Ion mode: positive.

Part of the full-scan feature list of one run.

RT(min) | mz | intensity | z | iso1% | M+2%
3.64 | 177.053 | 1.5e2 | - | - | -
3.77 | 452.139 | 8.9e1 | - | - | -
3.78 | 595.121 | 3.3e2 | - | - | -
3.78 | 265.145 | 1.3e2 | - | - | -
3.79 | 597.103 | 8.4e1 | - | - | -
3.80 | 582.109 | 4.3e3 | 1 | 32 | 7
3.80 | 1161.179 | 3.6e2 | 1 | 62 | -
3.80 | 1741.266 | 3.0e2 | - | - | -
3.80 | 563.096 | 2.7e2 | 1 | 30 | -
3.80 | 613.096 | 1.9e2 | - | - | -
3.80 | 1215.098 | 1.4e2 | - | - | -
3.81 | 580.097 | 2.8e2 | - | - | -
3.81 | 1742.246 | 1.9e2 | 1 | 58 | -
3.81 | 579.090 | 1.8e2 | - | - | -
3.81 | 423.150 | 9.2e1 | - | - | -
3.81 | 608.059 | 9.0e1 | 2 | 49 | -
3.83 | 727.151 | 1.1e2 | - | - | -
3.85 | 581.099 | 4.5e3 | - | - | -
3.86 | 1161.186 | 1.8e2 | - | - | -
3.86 | 245.178 | 3.0e2 | 1 | 14 | -
3.86 | 422.133 | 8.3e1 | 1 | 26 | -
3.88 | 1129.195 | 1.1e2 | - | - | -
3.89 | 566.114 | 2.9e3 | 1 | 29 | -
3.89 | 547.104 | 2.4e2 | 1 | 30 | -
3.92 | 612.118 | 2.9e3 | 1 | 32 | -
3.93 | 449.078 | 2.2e2 | - | - | -
3.93 | 610.105 | 1.8e2 | - | - | -
3.93 | 664.020 | 1.6e2 | - | - | -
3.93 | 643.104 | 1.3e2 | - | - | -
3.93 | 609.094 | 8.0e1 | - | - | -
3.95 | 515.104 | 1.2e2 | - | - | -
3.97 | 757.160 | 1.2e2 | - | - | -
3.97 | 727.150 | 3.3e2 | - | - | -
3.97 | 757.143 | 9.2e1 | 1 | 38 | -
3.98 | 422.137 | 1.1e2 | - | - | -
3.99 | 291.162 | 9.6e1 | - | - | -
4.00 | 595.120 | 5.4e2 | - | - | -
4.00 | 337.038 | 1.7e2 | - | - | -
4.03 | 652.755 | 1.9e2 | 2 | 63 | -
4.05 | 566.112 | 5.0e3 | 1 | 41 | 8
4.05 | 1182.111 | 1.2e2 | - | - | -
4.05 | 587.088 | 1.0e2 | - | - | -
4.05 | 592.065 | 7.9e1 | - | - | -
4.06 | 547.101 | 5.7e2 | 1 | 33 | 9
4.06 | 1693.277 | 5.0e2 | 1 | 98 | 56
4.06 | 1129.197 | 4.6e2 | 1 | 51 | 24
4.06 | 245.177 | 2.7e2 | - | - | -
4.06 | 566.817 | 1.9e2 | - | - | -
4.06 | 569.124 | 1.0e2 | - | - | -
4.06 | 1975.841 | 9.0e1 | - | - | -
4.08 | 957.053 | 1.2e2 | - | - | -
4.08 | 341.062 | 2.0e2 | - | - | -
4.08 | 1294.075 | 9.1e1 | 1 | 85 | -
4.09 | 340.054 | 8.4e2 | - | - | -
4.09 | 729.984 | 1.5e2 | 1 | 62 | -
4.09 | 727.146 | 1.4e2 | 1 | 40 | -
4.09 | 787.163 | 8.5e1 | - | - | -
4.09 | 433.991 | 8.4e1 | - | - | -
4.10 | 611.111 | 1.8e2 | - | - | -
4.10 | 437.965 | 9.4e1 | - | - | -
4.12 | 450.081 | 7.1e2 | - | - | -
4.15 | 618.021 | 8.8e1 | 1 | 56 | -
4.15 | 592.066 | 8.0e1 | 2 | 47 | -
4.16 | 565.089 | 6.2e3 | - | - | -
4.16 | 566.114 | 3.3e3 | 1 | 29 | 6
4.16 | 547.101 | 3.5e2 | 1 | 32 | -
4.16 | 1183.103 | 1.2e2 | - | - | -
4.16 | 587.094 | 1.0e2 | - | - | -
4.16 | 1130.215 | 8.5e1 | - | - | -
4.17 | 1182.117 | 8.8e1 | - | - | -
4.22 | 634.178 | 8.8e1 | - | - | -
4.23 | 655.137 | 8.4e1 | - | - | -
4.25 | 237.182 | 1.0e2 | - | - | -
4.29 | 596.125 | 3.8e3 | 1 | 32 | 8
4.29 | 433.085 | 3.3e2 | 1 | 26 | -
4.29 | 648.026 | 2.0e2 | - | - | -
4.29 | 649.033 | 1.6e2 | 1 | 32 | -
4.29 | 1242.118 | 1.3e2 | 1 | 92 | -
4.29 | 617.099 | 1.2e2 | 1 | 25 | -
4.34 | 480.187 | 1.2e3 | 1 | 28 | 7
4.36 | 815.159 | 1.2e2 | - | - | -
4.38 | 179.068 | 1.1e2 | - | - | -
4.39 | 757.125 | 8.8e3 | 1 | 35 | 11
4.39 | 595.119 | 7.4e2 | - | - | -
4.39 | 566.115 | 1.1e2 | - | - | -
4.39 | 811.049 | 8.1e1 | - | - | -
4.39 | 756.118 | 8.1e1 | - | - | -
4.41 | 787.141 | 4.3e3 | 1 | 39 | 13
4.41 | 623.076 | 1.7e2 | - | - | -
4.42 | 626.132 | 3.5e3 | 1 | 32 | -
4.42 | 482.203 | 7.7e2 | 1 | 29 | 7
4.42 | 463.088 | 1.7e2 | - | - | -
4.42 | 678.034 | 1.5e2 | - | - | -
4.42 | 679.038 | 1.1e2 | - | - | -
4.45 | 535.103 | 9.7e2 | - | - | -
4.47 | 480.187 | 9.8e2 | 1 | 33 | -
4.47 | 579.127 | 8.1e1 | 1 | 45 | -
4.48 | 611.107 | 1.9e2 | - | - | -
4.49 | 611.118 | 1.7e2 | 1 | 33 | -
4.49 | 496.182 | 1.6e2 | - | - | -
4.50 | 482.204 | 4.3e2 | 1 | 30 | -
4.50 | 771.152 | 1.1e2 | 1 | 44 | -
4.52 | 609.098 | 1.3e2 | - | - | -
4.52 | 683.089 | 2.0e3 | 1 | 33 | 10
4.52 | 653.083 | 5.3e2 | 1 | 29 | -
4.53 | 715.083 | 9.7e1 | - | - | -
4.55 | 279.158 | 1.7e2 | - | - | -
4.56 | 433.084 | 6.8e2 | 1 | 27 | -
4.58 | 757.134 | 1.6e2 | 1 | 41 | 18
4.59 | 787.143 | 1.3e2 | - | - | -
4.62 | 581.107 | 1.7e2 | - | - | -
4.64 | 339.052 | 4.5e2 | - | - | -
4.64 | 639.108 | 2.4e2 | 1 | 32 | -
4.65 | 503.153 | 1.1e3 | 1 | 30 | 7
4.65 | 669.111 | 4.9e2 | 1 | 33 | 10
4.65 | 311.111 | 3.2e2 | - | - | -
4.65 | 323.111 | 2.2e2 | 1 | 21 | -
4.65 | 520.154 | 1.3e2 | 1 | 42 | -
4.65 | 358.125 | 1.0e2 | - | - | -
4.66 | 757.132 | 4.8e2 | - | - | -
4.66 | 341.120 | 2.4e2 | - | - | -
4.66 | 758.145 | 1.9e2 | - | - | -
4.66 | 593.106 | 1.9e2 | 1 | 37 | -
4.66 | 538.192 | 1.7e2 | - | - | -
4.68 | 787.142 | 1.2e2 | 1 | 46 | -
4.68 | 303.033 | 8.3e1 | - | - | -
4.68 | 147.041 | 4.0e2 | 1 | 18 | -
4.68 | 165.054 | 1.3e2 | - | - | -
4.72 | 463.090 | 6.5e2 | 1 | 27 | 7
4.73 | 450.080 | 5.7e2 | 1 | 26 | -
4.74 | 449.071 | 2.0e3 | - | - | -
4.74 | 448.069 | 9.4e1 | - | - | -
4.74 | 655.137 | 1.6e2 | - | - | -
4.75 | 339.059 | 1.7e2 | - | - | -
4.76 | 479.083 | 5.0e2 | 1 | 27 | -
4.77 | 321.043 | 2.1e2 | - | - | -
4.84 | 801.147 | 8.8e3 | 1 | 43 | 15
4.84 | 147.043 | 2.0e2 | 1 | 10 | -
4.86 | 742.139 | 3.1e3 | 1 | 32 | 9
4.86 | 331.063 | 4.9e2 | 1 | 23 | -
4.86 | 493.100 | 4.6e2 | 1 | 32 | 9
4.87 | 771.118 | 1.1e4 | - | - | -
4.87 | 772.146 | 6.2e3 | 1 | 32 | 8
4.87 | 493.095 | 4.9e2 | 1 | 30 | 8
4.88 | 825.060 | 1.1e2 | - | - | -
4.88 | 1541.270 | 9.8e1 | 1 | 85 | -
4.88 | 793.122 | 8.9e1 | - | - | -
4.90 | 385.107 | 9.9e1 | - | - | -
4.91 | 655.134 | 5.5e2 | 1 | 33 | -
4.91 | 347.054 | 1.6e2 | - | - | -
4.91 | 509.096 | 9.7e1 | - | - | -
4.95 | 515.116 | 1.9e2 | - | - | -
4.96 | 579.123 | 8.4e2 | - | - | -
4.96 | 567.123 | 8.4e1 | - | - | -
4.99 | 577.108 | 1.3e2 | - | - | -
4.99 | 671.131 | 1.2e2 | - | - | -
4.99 | 700.123 | 9.6e1 | - | - | -
5.03 | 639.137 | 3.5e3 | 1 | 33 | 10
5.04 | 671.130 | 8.4e1 | - | - | -
5.06 | 609.131 | 1.5e3 | 1 | 32 | -
5.08 | 158.960 | 1.1e2 | - | - | -
5.10 | 577.107 | 1.1e3 | 1 | 30 | -
5.10 | 579.126 | 1.2e2 | - | - | -
5.12 | 625.125 | 5.1e2 | 1 | 32 | -
5.12 | 317.014 | 1.5e2 | - | - | -
5.12 | 741.139 | 1.0e3 | 1 | 38 | 14
5.12 | 569.141 | 1.5e2 | - | - | -
5.13 | 595.120 | 3.1e2 | 1 | 33 | -
5.14 | 787.141 | 1.5e2 | - | - | -
5.14 | 596.122 | 7.9e1 | - | - | -
5.15 | 801.148 | 2.3e2 | - | - | -
5.17 | 771.145 | 8.2e2 | 1 | 44 | 15
5.18 | 799.099 | 3.7e2 | 1 | 47 | -
5.21 | 433.084 | 7.3e2 | 1 | 29 | -
5.23 | 769.096 | 1.1e2 | - | - | -
5.23 | 209.148 | 1.0e2 | 1 | 13 | -
5.23 | 353.066 | 4.6e2 | - | - | -
5.23 | 785.127 | 1.9e2 | - | - | -
5.26 | 859.114 | 1.6e3 | 1 | 39 | 16
5.29 | 985.168 | 3.0e3 | 1 | 47 | 18
5.29 | 494.090 | 2.5e3 | - | - | -
5.29 | 495.105 | 8.3e2 | - | - | -
5.29 | 496.099 | 1.8e2 | - | - | -
5.29 | 1038.074 | 1.1e2 | 1 | 92 | -
5.30 | 492.092 | 1.8e2 | - | - | -
5.30 | 331.066 | 1.7e2 | - | - | -
5.30 | 757.130 | 8.5e1 | - | - | -
5.31 | 955.161 | 4.6e2 | 1 | 44 | -
5.31 | 829.108 | 3.5e2 | 1 | 43 | 14
5.33 | 463.084 | 2.4e3 | - | - | -
5.33 | 464.093 | 7.4e2 | 1 | 26 | -
5.34 | 799.101 | 1.3e2 | - | - | -
5.34 | 846.152 | 1.2e2 | - | - | -
5.34 | 845.137 | 2.7e2 | - | - | -
5.34 | 191.137 | 9.4e1 | - | - | -
5.35 | 815.131 | 2.2e2 | 1 | 39 | -
5.35 | 133.102 | 7.9e1 | - | - | -
5.40 | 835.190 | 7.9e1 | - | - | -
5.44 | 158.962 | 9.6e1 | - | - | -
5.46 | 685.124 | 1.3e2 | - | - | -
5.46 | 719.153 | 1.2e2 | - | - | -
5.47 | 659.140 | 1.4e2 | 1 | 32 | -
5.48 | 158.960 | 1.0e2 | - | - | -
5.51 | 831.157 | 3.6e2 | - | - | -
5.51 | 493.097 | 6.7e2 | 1 | 28 | -
5.52 | 745.137 | 1.4e2 | 1 | 41 | -
5.52 | 772.144 | 1.0e2 | - | - | -
5.53 | 689.148 | 9.8e2 | 1 | 35 | -
5.53 | 719.158 | 5.3e2 | 1 | 41 | 15
5.53 | 771.154 | 2.2e2 | - | - | -
5.53 | 515.120 | 1.9e2 | 1 | 24 | -
5.53 | 714.137 | 1.1e2 | - | - | -
5.56 | 715.129 | 1.8e2 | - | - | -
5.56 | 802.157 | 1.2e2 | - | - | -
5.63 | 659.143 | 2.6e2 | 1 | 36 | -
5.64 | 719.159 | 1.9e2 | - | - | -
5.65 | 720.171 | 8.1e1 | - | - | -
5.67 | 771.175 | 8.7e1 | - | - | -
5.67 | 801.153 | 4.6e2 | 1 | 44 | -
5.70 | 567.128 | 1.4e2 | - | - | -
5.71 | 741.137 | 2.1e2 | - | - | -
5.73 | 689.151 | 1.0e3 | 1 | 41 | 12
5.73 | 579.092 | 1.2e2 | - | - | -
5.75 | 771.148 | 3.3e2 | 1 | 36 | -
5.78 | 411.011 | 5.6e2 | 1 | 19 | 11
5.78 | 331.066 | 9.5e1 | - | - | -
5.80 | 579.089 | 1.2e2 | - | - | -
5.84 | 557.122 | 2.5e2 | 1 | 24 | -
6.05 | 699.132 | 2.2e2 | - | - | -
6.05 | 469.077 | 1.0e2 | - | - | -
6.08 | 659.141 | 1.6e2 | 1 | 39 | -
6.12 | 689.149 | 2.4e2 | 1 | 38 | 13
6.18 | 158.961 | 1.2e2 | - | - | -
6.22 | 823.262 | 8.0e1 | - | - | -
6.28 | 287.042 | 2.1e2 | - | - | -
6.29 | 689.149 | 1.4e2 | - | - | -
6.33 | 481.283 | 8.3e1 | - | - | -
6.33 | 301.242 | 8.1e1 | - | - | -
6.40 | 796.194 | 3.2e2 | 1 | 41 | -
6.40 | 547.247 | 8.6e1 | - | - | -
6.41 | 761.162 | 1.4e3 | 1 | 39 | 12
6.41 | 557.121 | 5.7e2 | 1 | 35 | 11
6.41 | 801.150 | 2.3e2 | 1 | 39 | 19
6.47 | 729.132 | 8.5e1 | - | - | -
6.48 | 419.070 | 1.0e2 | 1 | 20 | -
6.63 | 549.265 | 9.9e1 | - | - | -
7.00 | 599.263 | 1.4e2 | 1 | 24 | -
7.02 | 497.108 | 1.5e2 | 1 | 34 | -
7.08 | 331.055 | 1.3e3 | - | - | -
7.08 | 332.065 | 4.1e2 | 1 | 19 | -
7.08 | 714.010 | 1.1e2 | - | - | -
7.11 | 527.114 | 5.9e2 | 1 | 35 | 10
7.15 | 301.056 | 2.9e2 | 1 | 20 | -
7.15 | 364.112 | 2.3e2 | 1 | 25 | -
7.16 | 195.132 | 3.7e2 | 1 | 17 | -
7.16 | 276.192 | 3.7e2 | - | - | -
7.16 | 681.359 | 2.6e2 | - | - | -
7.16 | 679.382 | 2.2e2 | 1 | 43 | -
7.16 | 383.131 | 1.6e2 | 1 | 21 | 67
7.16 | 257.180 | 1.1e2 | - | - | -
7.16 | 621.386 | 9.2e1 | - | - | -
7.17 | 710.307 | 1.2e3 | - | - | -
7.17 | 275.180 | 1.1e3 | - | - | -
7.17 | 351.190 | 9.9e2 | - | - | -
7.17 | 711.313 | 9.3e2 | 1 | 34 | 47
7.17 | 293.193 | 8.8e2 | 1 | 25 | -
7.17 | 352.199 | 3.1e2 | - | - | -
7.17 | 715.311 | 1.8e2 | 1 | 42 | 28
7.17 | 505.313 | 1.7e2 | - | - | -
7.17 | 149.132 | 1.5e2 | - | - | -
7.17 | 487.305 | 1.1e2 | - | - | -
7.17 | 603.378 | 9.8e1 | 1 | 34 | -
7.17 | 266.048 | 9.4e1 | - | - | -
7.17 | 311.204 | 9.3e1 | - | - | -
7.17 | 213.142 | 9.2e1 | 1 | 19 | -
7.17 | 367.164 | 8.8e1 | - | - | -
7.17 | 235.162 | 8.2e1 | - | - | -
7.31 | 527.115 | 3.6e2 | 1 | 30 | 11
7.53 | 165.126 | 1.1e2 | 1 | 16 | -
7.53 | 147.117 | 8.7e1 | 1 | 20 | -
7.55 | 612.252 | 8.1e1 | - | - | -
7.58 | 266.047 | 1.0e2 | - | - | -
7.59 | 385.144 | 1.3e2 | 1 | 24 | 76
7.59 | 307.075 | 1.2e2 | - | - | -
7.60 | 714.339 | 1.1e3 | - | - | -
7.60 | 353.206 | 9.5e2 | - | - | -
7.60 | 715.343 | 9.1e2 | 1 | 35 | 47
7.60 | 295.208 | 8.7e2 | 1 | 25 | -
7.60 | 195.132 | 4.8e2 | 1 | 19 | -
7.60 | 685.395 | 2.8e2 | 1 | 35 | -
7.60 | 354.214 | 2.5e2 | - | - | -
7.60 | 149.131 | 2.2e2 | 1 | 12 | -
7.60 | 507.333 | 2.1e2 | 1 | 27 | -
7.60 | 683.413 | 2.1e2 | 1 | 39 | -
7.60 | 719.343 | 1.9e2 | - | - | -
7.60 | 213.143 | 1.5e2 | - | - | -
7.60 | 278.210 | 1.3e2 | - | - | -
7.60 | 177.125 | 1.2e2 | - | - | -
7.60 | 366.128 | 1.0e2 | - | - | -
7.60 | 712.344 | 8.8e1 | - | - | -
7.61 | 159.115 | 9.6e1 | 1 | 18 | -
7.68 | 279.079 | 9.8e1 | - | - | -
7.70 | 179.137 | 3.9e2 | - | - | -
7.70 | 482.198 | 2.6e2 | 1 | 45 | 15
7.70 | 197.147 | 1.1e2 | 1 | 18 | -
7.71 | 161.129 | 2.9e2 | 1 | 18 | -
7.71 | 238.056 | 1.2e2 | - | - | -
7.71 | 269.072 | 1.0e2 | 1 | 24 | -
7.81 | 158.961 | 1.3e2 | - | - | -
7.92 | 602.310 | 8.4e1 | 1 | 30 | -
7.94 | 257.215 | 1.1e2 | 1 | 20 | -
7.95 | 549.263 | 6.9e2 | 1 | 34 | 8
7.95 | 531.255 | 1.3e2 | 1 | 42 | -
7.96 | 301.240 | 1.9e2 | - | - | -
7.96 | 607.260 | 1.7e2 | 1 | 32 | -
7.96 | 639.193 | 1.3e2 | - | - | -
7.97 | 567.272 | 3.1e2 | 1 | 37 | 10
7.97 | 638.187 | 1.8e2 | - | - | -
8.58 | 158.961 | 1.3e2 | - | - | -
9.07 | 267.113 | 9.4e1 | - | - | -
9.09 | 105.074 | 1.9e2 | 1 | 14 | -
9.09 | 795.267 | 1.4e2 | - | - | -
9.09 | 121.068 | 1.2e2 | - | - | -
9.09 | 790.315 | 1.0e2 | 1 | 58 | -
9.10 | 387.152 | 1.3e3 | 1 | 30 | -
9.10 | 418.196 | 1.8e2 | 1 | 25 | -
9.10 | 474.214 | 1.3e2 | 1 | 33 | -
9.11 | 432.209 | 3.5e2 | - | - | -
9.11 | 409.138 | 3.0e2 | 1 | 28 | -
9.11 | 404.180 | 2.2e2 | 1 | 28 | -
9.11 | 466.192 | 1.0e2 | - | - | -
9.13 | 433.214 | 1.1e2 | 1 | 21 | -
10.04 | 460.239 | 9.4e1 | - | - | -
10.19 | 337.218 | 1.4e2 | - | - | -
10.23 | 346.275 | 8.2e1 | - | - | -
10.24 | 360.292 | 9.6e1 | - | - | -
10.28 | 694.346 | 2.5e2 | - | - | -
10.29 | 699.298 | 4.6e2 | - | - | -
10.29 | 659.313 | 2.3e2 | 1 | 32 | 10
10.29 | 367.126 | 1.1e2 | - | - | -
10.29 | 705.277 | 8.1e1 | - | - | -
10.30 | 353.248 | 4.9e2 | 1 | 26 | -
10.30 | 730.225 | 1.6e2 | 1 | 66 | -
10.30 | 261.211 | 1.1e2 | - | - | -
10.30 | 701.290 | 8.7e1 | 1 | 44 | -
10.31 | 497.275 | 2.1e2 | 1 | 38 | -
10.33 | 404.311 | 1.3e2 | - | - | -
10.36 | 381.238 | 1.5e2 | - | - | -
10.41 | 476.244 | 3.4e2 | 1 | 31 | 7
10.42 | 335.238 | 9.8e1 | - | - | -
10.43 | 497.279 | 1.5e2 | - | - | -
10.43 | 354.259 | 8.8e1 | - | - | -
10.45 | 520.247 | 2.0e2 | - | - | -
10.46 | 518.284 | 1.2e3 | 1 | 32 | -
10.55 | 354.254 | 1.1e2 | 1 | 21 | -
10.57 | 699.299 | 4.0e2 | 1 | 42 | 20
10.57 | 335.241 | 1.5e2 | 1 | 21 | -
10.94 | 277.202 | 5.0e2 | 1 | 29 | -
11.07 | 278.210 | 1.1e2 | - | - | -
11.09 | 527.200 | 1.4e2 | - | - | -
11.09 | 333.224 | 5.7e2 | 1 | 29 | -
11.10 | 505.222 | 1.5e2 | 1 | 39 | -
11.12 | 505.216 | 1.8e2 | - | - | -
11.12 | 487.213 | 1.3e2 | 1 | 32 | -
11.18 | 277.208 | 8.0e1 | - | - | -
11.20 | 478.257 | 1.1e3 | 1 | 27 | 6
11.20 | 542.288 | 9.1e1 | - | - | -
11.23 | 542.278 | 8.5e1 | - | - | -
11.25 | 520.297 | 2.6e3 | 1 | 35 | -
11.30 | 579.239 | 3.0e2 | 1 | 36 | 14
11.31 | 337.257 | 1.1e2 | - | - | -
11.36 | 522.256 | 4.5e2 | 1 | 29 | -
11.44 | 487.210 | 1.5e2 | 1 | 29 | -
11.46 | 333.224 | 8.7e1 | - | - | -
11.47 | 507.231 | 8.8e1 | - | - | -
11.48 | 335.240 | 3.5e2 | 1 | 24 | -
11.48 | 469.203 | 8.6e1 | - | - | -
11.57 | 479.267 | 2.0e2 | - | - | -
11.57 | 487.207 | 1.2e2 | - | - | -
11.58 | 537.263 | 3.2e2 | 1 | 31 | -
11.59 | 353.249 | 2.7e2 | - | - | -
11.66 | 597.259 | 1.2e2 | - | - | -
11.68 | 597.252 | 9.9e1 | - | - | -
11.69 | 337.256 | 1.9e2 | - | - | -
11.75 | 522.245 | 9.6e1 | 1 | 34 | -
11.75 | 279.219 | 2.2e2 | - | - | -
11.86 | 496.306 | 9.9e1 | 1 | 33 | -
11.89 | 433.207 | 1.0e2 | 1 | 24 | -
11.90 | 335.240 | 1.8e2 | 1 | 26 | -
12.00 | 335.244 | 1.9e2 | - | - | -
12.08 | 455.263 | 1.1e2 | 1 | 26 | -
12.11 | 454.262 | 4.4e2 | - | - | -
12.15 | 496.302 | 1.3e3 | 1 | 31 | 7
12.20 | 523.320 | 1.7e2 | - | - | -
12.24 | 522.317 | 5.6e2 | - | - | -
12.52 | 522.319 | 3.1e2 | 1 | 31 | -
12.88 | 509.251 | 8.1e1 | - | - | -
13.21 | 435.220 | 1.0e2 | - | - | -
13.25 | 337.255 | 3.8e2 | 1 | 30 | -
13.26 | 417.214 | 1.8e2 | - | - | -
